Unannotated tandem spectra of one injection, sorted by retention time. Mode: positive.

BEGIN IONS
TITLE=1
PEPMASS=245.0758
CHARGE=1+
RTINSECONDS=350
127.0776 13
129.1720 7
149.1623 10
159.1730 13
159.9980 3
169.1702 11
184.1165 6
185.0656 20
185.8777 8
187.1063 19
201.0355 27
202.1621 4
204.0370 11
213.1519 35
215.1369 13
217.0648 58
227.0906 100
227.9480 17
229.1268 6
END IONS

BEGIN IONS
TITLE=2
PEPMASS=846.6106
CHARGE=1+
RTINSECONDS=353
175.0221 3
475.1530 2
562.2589 9
564.3091 19
605.6697 11
614.1099 3
639.5207 2
655.5797 2
659.8387 2
661.5878 100
679.6202 4
704.4102 4
709.6870 3
726.3643 2
731.0165 3
741.2556 3
758.5698 4
759.5123 15
761.2452 3
766.4468 3
804.5468 7
814.2719 2
816.2102 3
828.4716 8
829.3816 4
END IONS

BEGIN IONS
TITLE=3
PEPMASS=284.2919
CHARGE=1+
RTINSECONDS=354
126.0711 4
135.0685 4
152.1423 4
154.1086 6
155.1517 6
156.1198 4
166.1834 3
167.1505 2
177.9463 6
185.0902 7
196.2008 3
198.1316 2
207.2361 7
215.1253 3
218.2087 2
222.9754 16
228.1544 2
237.1926 3
239.2367 29
244.0542 5
248.2567 6
249.2642 6
252.1740 10
255.9870 8
266.2368 52
267.1616 100
267.9871 9
END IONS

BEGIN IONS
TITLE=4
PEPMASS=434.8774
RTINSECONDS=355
208.9456 4
210.9394 11
212.9722 4
320.8735 33
322.8506 100
324.8711 42
375.0483 5
376.7159 3
398.4058 2
416.1834 5
417.3517 31
418.3432 12
END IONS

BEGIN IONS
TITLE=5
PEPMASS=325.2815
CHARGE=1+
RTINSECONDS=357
208.1674 7
209.1704 7
210.1534 1
224.9761 1
225.1936 2
226.1774 20
227.1809 17
227.9228 1
233.0333 1
243.2039 28
244.2072 27
266.0031 1
266.9859 3
308.2550 1
309.2185 1
309.2580 2
316.8549 1
325.2814 100
END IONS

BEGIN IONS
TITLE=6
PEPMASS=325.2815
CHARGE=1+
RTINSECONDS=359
132.9145 5
137.0842 5
142.0835 9
150.8585 4
165.0270 6
169.1454 9
175.0466 17
182.1632 5
183.1597 7
184.9967 7
205.0555 8
206.2638 6
209.1318 16
225.2700 12
227.2654 6
228.2720 8
243.1568 53
244.1400 89
245.0863 18
251.0181 89
254.2548 5
255.3031 8
263.2900 5
265.9227 16
267.2103 11
273.8184 5
279.2144 15
281.0806 22
282.3363 7
284.3394 22
294.2169 35
298.3141 10
298.9424 19
308.1812 86
309.1481 100
318.2164 12
END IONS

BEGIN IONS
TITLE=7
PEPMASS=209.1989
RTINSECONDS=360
85.0316 3
94.9786 4
99.0569 5
113.0580 2
120.9784 4
125.1189 5
126.9916 3
133.1202 7
135.0345 2
137.0188 2
139.1620 7
149.1382 7
151.0836 9
153.0474 10
163.1458 18
167.1161 19
167.9266 4
173.1739 6
181.0633 9
191.1597 100
END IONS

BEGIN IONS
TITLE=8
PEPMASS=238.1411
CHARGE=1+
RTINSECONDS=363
75.0789 25
110.0665 3
118.9863 3
138.1149 2
156.0689 5
157.8925 3
168.0699 4
179.2080 14
180.0507 8
182.0849 9
194.0883 10
195.0696 32
195.9633 100
196.9332 3
202.1642 20
207.0940 9
210.0872 21
211.8164 3
220.1741 51
221.0550 26
END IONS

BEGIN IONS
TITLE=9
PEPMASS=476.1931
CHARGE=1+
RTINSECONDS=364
221.1653 7
295.1046 3
369.2361 15
391.0366 2
402.2526 3
443.2672 5
457.6905 4
458.5082 17
459.1956 100
END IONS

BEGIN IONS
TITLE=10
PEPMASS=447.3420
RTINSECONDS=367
106.8817 15
149.0214 63
160.9283 12
189.0882 19
226.0253 13
255.0523 53
273.0639 73
281.8152 16
313.0950 27
330.0304 14
356.8965 16
358.8949 53
389.1477 16
407.7844 100
417.7755 19
429.1680 16
441.4575 13
END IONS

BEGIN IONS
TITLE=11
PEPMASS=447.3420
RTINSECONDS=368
123.0742 4
141.1612 64
160.7995 3
201.0766 6
213.1078 5
255.0180 16
272.2761 5
273.1302 5
275.2603 6
284.2697 8
286.9918 6
289.1660 100
297.2677 5
307.1928 65
310.9880 4
328.0801 5
331.1744 6
338.7980 10
345.2043 4
362.0201 5
365.2858 12
369.3293 6
373.4376 5
375.1051 4
377.1566 9
383.3039 3
386.7943 27
389.2009 14
404.0829 10
412.5017 6
415.0841 6
419.2717 4
429.1146 63
430.0506 8
431.1971 70
438.1896 5
END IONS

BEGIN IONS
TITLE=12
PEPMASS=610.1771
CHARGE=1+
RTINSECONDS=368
113.0585 3
149.0431 17
167.0545 2
221.0814 32
225.0387 2
239.0914 11
266.9941 6
281.0476 14
285.0060 30
299.0577 19
344.9705 6
355.0653 100
400.9791 15
415.0311 8
418.9901 8
END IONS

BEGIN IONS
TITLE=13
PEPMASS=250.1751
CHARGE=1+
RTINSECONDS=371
153.8027 7
155.0666 14
155.9250 17
163.1191 6
171.0462 6
177.1843 10
181.1639 7
190.1532 14
192.0930 20
193.0391 12
194.1251 6
208.9386 15
213.9651 17
215.1973 10
219.1279 7
222.1341 4
232.1900 100
233.1726 34
240.0263 2
END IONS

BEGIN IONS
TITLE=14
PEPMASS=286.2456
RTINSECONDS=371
97.0039 4
111.0191 2
124.9985 2
160.9746 3
177.0653 100
END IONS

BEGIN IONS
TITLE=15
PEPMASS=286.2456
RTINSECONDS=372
110.1422 6
126.9499 2
148.1819 4
155.1225 3
159.1758 2
168.1118 6
172.1590 2
175.0847 5
177.0218 26
185.1903 5
186.1782 9
187.0302 10
188.9475 2
198.0081 2
201.1831 3
204.0169 2
211.0279 3
212.2224 3
217.1271 3
223.1171 7
225.1851 16
226.0522 3
227.9723 4
230.1319 3
233.1454 2
237.1284 2
241.1761 5
244.1846 14
245.0008 2
250.2356 5
268.3174 32
269.1389 100
END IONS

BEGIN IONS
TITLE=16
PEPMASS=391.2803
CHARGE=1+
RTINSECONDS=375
71.0454 9
113.0331 27
148.9440 83
166.9520 21
261.0724 21
279.0835 100
373.2214 4
END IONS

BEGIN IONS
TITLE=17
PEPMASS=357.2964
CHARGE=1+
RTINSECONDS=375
112.9828 3
115.0375 56
124.1648 3
127.0845 7
128.9514 4
133.0476 4
152.1057 4
153.1084 6
158.8103 2
227.0444 4
227.9226 14
241.1117 3
243.0539 7
244.0570 18
250.1515 5
251.1555 15
265.9379 3
267.9644 33
286.1287 12
287.0022 7
287.1314 28
298.8420 4
300.0677 3
316.8541 100
326.8493 26
357.2917 5
END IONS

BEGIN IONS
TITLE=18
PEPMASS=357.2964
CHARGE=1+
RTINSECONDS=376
113.0459 12
114.9693 36
132.9784 23
227.0760 25
244.1606 5
245.1280 100
269.1435 3
286.1149 6
287.1586 15
288.1583 5
296.9754 3
301.1295 3
311.2126 2
321.2271 2
339.1528 15
340.1797 6
341.1035 5
348.9606 3
END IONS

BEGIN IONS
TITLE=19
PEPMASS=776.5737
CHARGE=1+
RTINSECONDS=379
209.9442 5
335.2368 2
387.3544 2
511.3010 4
512.4753 4
591.6190 100
609.5526 3
631.0812 4
655.3490 3
671.9932 3
678.8861 2
689.4565 3
691.1720 5
715.5950 4
718.5381 3
733.5579 5
740.2812 3
742.0400 2
758.4236 15
759.3009 4
766.9481 7
END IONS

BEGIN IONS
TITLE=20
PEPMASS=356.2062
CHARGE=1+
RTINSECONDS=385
127.0852 33
150.0897 3
152.1052 47
154.0957 9
168.0747 12
204.0508 11
206.1627 8
238.1520 7
250.1520 70
286.1284 100
316.8546 6
356.2078 11
END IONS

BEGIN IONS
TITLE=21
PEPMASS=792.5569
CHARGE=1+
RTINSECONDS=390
219.2007 2
221.0089 3
397.4322 7
450.1378 4
465.3456 3
469.2095 3
497.4375 2
508.3876 6
557.4915 3
572.1109 5
585.6959 3
605.6416 12
606.5809 21
607.6797 100
639.1985 2
665.6067 4
693.4575 3
695.1533 11
702.2982 5
704.0729 3
705.5938 24
716.9546 4
729.3717 4
730.7063 5
731.9043 3
733.7188 4
744.1498 4
745.1368 3
747.5743 3
748.4541 10
749.1904 13
757.0336 6
774.1472 9
775.3125 9
END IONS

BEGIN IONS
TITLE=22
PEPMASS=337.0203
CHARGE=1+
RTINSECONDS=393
91.0533 1
98.9830 2
129.0686 1
131.0839 1
141.0682 7
151.0136 10
159.0785 5
163.0135 17
169.0740 2
175.0133 10
181.0239 3
184.9972 1
187.0130 2
211.0486 1
221.0327 1
227.0438 9
236.9682 1
239.0439 3
254.9787 2
257.0536 1
307.0095 1
337.0196 100
END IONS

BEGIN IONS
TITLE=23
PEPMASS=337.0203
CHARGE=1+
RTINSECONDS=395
101.1130 5
113.0582 2
135.1269 4
137.1035 2
141.0765 4
147.0032 3
159.0663 2
159.9890 3
163.0710 8
175.2212 4
178.2092 3
186.2215 2
203.2003 2
221.2129 9
239.1405 7
245.2646 2
249.1645 4
253.2045 5
255.1197 4
257.3004 4
259.1538 8
261.2546 3
277.1916 6
278.3353 4
279.1832 41
291.2324 8
293.1662 2
295.1679 3
301.1433 11
305.0735 2
307.0874 6
309.2382 10
311.1065 2
319.2302 100
320.0297 3
END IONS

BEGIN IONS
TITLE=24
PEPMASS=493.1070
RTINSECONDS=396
155.1896 9
178.1732 6
191.1216 7
233.2733 7
237.0626 6
319.2744 8
324.2125 6
327.2763 7
335.1354 10
337.1420 6
348.8820 14
358.9737 7
372.1898 10
376.1797 16
377.4208 8
385.1068 10
386.8978 7
393.2851 16
395.0779 10
408.2161 12
429.3482 9
430.8331 6
433.1877 29
434.2464 28
435.3089 24
440.8904 16
447.2735 13
448.8367 30
452.3616 6
457.0207 18
458.2385 12
466.2348 10
471.3786 8
474.5570 9
475.2006 100
476.1951 15
END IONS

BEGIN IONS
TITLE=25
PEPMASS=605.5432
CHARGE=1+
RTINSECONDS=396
90.9781 3
93.0687 17
95.0845 100
97.1001 51
107.0843 16
109.0999 62
111.1157 17
117.8703 3
121.0996 45
123.1152 27
124.0081 3
135.1151 39
137.1311 7
149.1302 18
151.1457 6
153.1258 4
163.1459 5
192.1782 3
247.2366 6
265.2497 9
291.9164 3
294.3513 3
605.5433 18
END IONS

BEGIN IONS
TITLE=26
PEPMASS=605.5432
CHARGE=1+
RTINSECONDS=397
265.1752 80
267.3058 48
295.2015 11
320.2706 12
334.1490 15
360.2986 15
379.1019 15
381.1774 12
447.4634 12
465.1613 12
476.3097 13
493.0274 10
500.1596 10
508.2479 11
517.3529 11
531.5643 10
532.3956 15
533.2494 11
544.9520 36
546.1908 39
547.2885 90
555.6371 16
559.5320 16
561.2350 30
562.5487 23
564.1066 16
567.1152 11
569.7706 16
570.9552 16
579.1296 11
583.7858 19
585.8050 18
587.2339 100
588.3687 39
589.5264 15
597.5408 12
END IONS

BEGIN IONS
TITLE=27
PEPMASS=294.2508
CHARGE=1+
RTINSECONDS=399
113.0697 4
142.0957 11
154.0956 100
195.1466 46
224.1728 40
277.0741 4
294.2507 94
END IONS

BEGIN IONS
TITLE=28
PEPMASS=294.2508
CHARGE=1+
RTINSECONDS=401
141.9908 3
154.0612 20
195.1873 9
224.1333 100
234.1960 3
276.2772 11
277.1573 9
END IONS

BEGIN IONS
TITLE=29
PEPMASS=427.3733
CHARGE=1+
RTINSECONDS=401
101.0587 58
111.0428 100
129.0531 75
141.1616 3
142.8882 3
147.0642 5
164.9194 3
261.8401 2
269.2069 5
294.2805 2
296.8624 2
323.3139 2
358.0642 2
402.0114 2
423.0816 2
END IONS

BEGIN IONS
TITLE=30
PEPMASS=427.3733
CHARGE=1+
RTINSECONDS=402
111.0311 4
128.9570 14
141.1164 2
269.1655 100
287.1656 26
409.3152 5
410.2621 5
END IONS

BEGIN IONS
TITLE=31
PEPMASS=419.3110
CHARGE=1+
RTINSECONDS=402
91.0120 7
100.0747 36
111.0911 8
149.0213 100
241.1936 7
245.9161 7
257.9048 6
265.2418 9
END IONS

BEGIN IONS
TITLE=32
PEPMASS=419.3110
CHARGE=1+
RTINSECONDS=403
127.0116 60
149.0527 7
167.0014 2
247.1536 2
265.0801 4
269.9794 2
275.1809 100
293.1914 60
346.9568 2
355.9481 2
359.0749 10
374.9780 3
387.2244 3
389.2340 2
392.3723 4
401.3408 15
402.2819 19
403.1719 2
END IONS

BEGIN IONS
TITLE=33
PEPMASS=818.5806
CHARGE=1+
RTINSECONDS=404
447.3529 5
478.9534 2
492.2654 3
611.6019 6
632.2886 5
633.5725 100
634.9264 3
720.4476 3
731.5149 18
744.6445 2
756.5055 2
761.1361 3
783.4540 7
800.5522 14
801.4299 2
815.5741 2
END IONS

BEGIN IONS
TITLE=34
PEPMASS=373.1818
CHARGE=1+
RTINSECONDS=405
95.0845 3
101.0586 24
111.0428 85
123.0790 3
129.0531 16
141.0893 4
169.0837 18
187.0941 100
227.1248 7
245.1348 2
373.1812 4
END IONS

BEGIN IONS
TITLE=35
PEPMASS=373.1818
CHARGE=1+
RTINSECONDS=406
111.0434 3
128.9469 2
169.0577 6
186.9992 100
227.1280 51
245.1043 4
261.1565 3
310.2144 2
312.9419 3
315.1197 5
328.1820 3
337.3026 3
355.1204 22
356.4311 7
357.1313 12
END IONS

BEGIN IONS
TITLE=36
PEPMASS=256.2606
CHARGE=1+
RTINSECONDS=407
89.1072 4
104.9808 4
106.0987 4
110.0837 3
127.1192 3
127.9964 5
133.0092 3
136.1195 5
165.0886 3
178.1312 3
182.1030 6
191.9496 4
195.0543 5
196.0739 16
196.8878 4
198.0840 5
199.0798 3
200.2436 3
201.0526 9
202.2535 7
203.0815 3
210.2328 19
212.1068 9
212.9677 10
214.0629 8
215.0108 21
220.1514 16
221.1980 14
224.0851 4
226.1378 3
228.1612 9
229.2089 4
238.1165 83
239.1411 100
240.0710 6
241.0899 5
END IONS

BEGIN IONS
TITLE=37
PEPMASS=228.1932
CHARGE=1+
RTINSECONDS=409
97.1031 3
109.0826 2
175.1121 29
193.1040 77
210.1634 14
211.1418 100
END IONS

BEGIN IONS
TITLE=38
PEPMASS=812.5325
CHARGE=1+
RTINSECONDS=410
207.9227 88
346.2125 2
381.9440 2
454.3638 2
528.2595 2
530.2729 2
546.6354 2
600.3052 2
603.6542 4
605.5873 66
627.5537 80
628.2830 4
645.5209 8
714.5430 41
715.3436 3
725.5426 100
726.9821 3
794.2937 3
795.3584 3
END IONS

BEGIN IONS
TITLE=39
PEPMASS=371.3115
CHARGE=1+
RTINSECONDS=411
97.0176 3
101.0586 36
105.0330 4
107.1333 3
111.0427 78
116.9666 32
117.8820 2
118.9825 3
120.9809 4
128.9508 3
129.0530 57
138.9905 9
147.0643 7
195.0334 100
196.0352 4
215.2227 3
219.0132 2
268.2601 47
268.9481 8
285.0059 12
306.8295 3
310.9951 4
355.0662 5
355.8862 2
356.1601 3
360.1752 2
361.9583 7
END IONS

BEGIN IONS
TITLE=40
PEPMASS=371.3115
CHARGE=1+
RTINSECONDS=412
129.0022 22
146.9854 24
241.1749 32
259.1135 100
268.3351 15
311.0582 3
312.1545 4
313.2344 7
328.1815 3
329.1533 5
353.1296 10
354.8885 28
END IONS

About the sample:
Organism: Homo sapiens
Acquired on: LTQ Orbitrap Velos
Run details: strain: Calu-3; material: cultured lung cells, lipid extract; treatment: pandemic H1N1 influenza virus (Cal04); method: lipidomics LC-MS/MS, positive mode, C18 column, LTQ Orbitrap Velos; extract: MPLEx chloroform/methanol, organic phase (lipids); time: 24 h
Project: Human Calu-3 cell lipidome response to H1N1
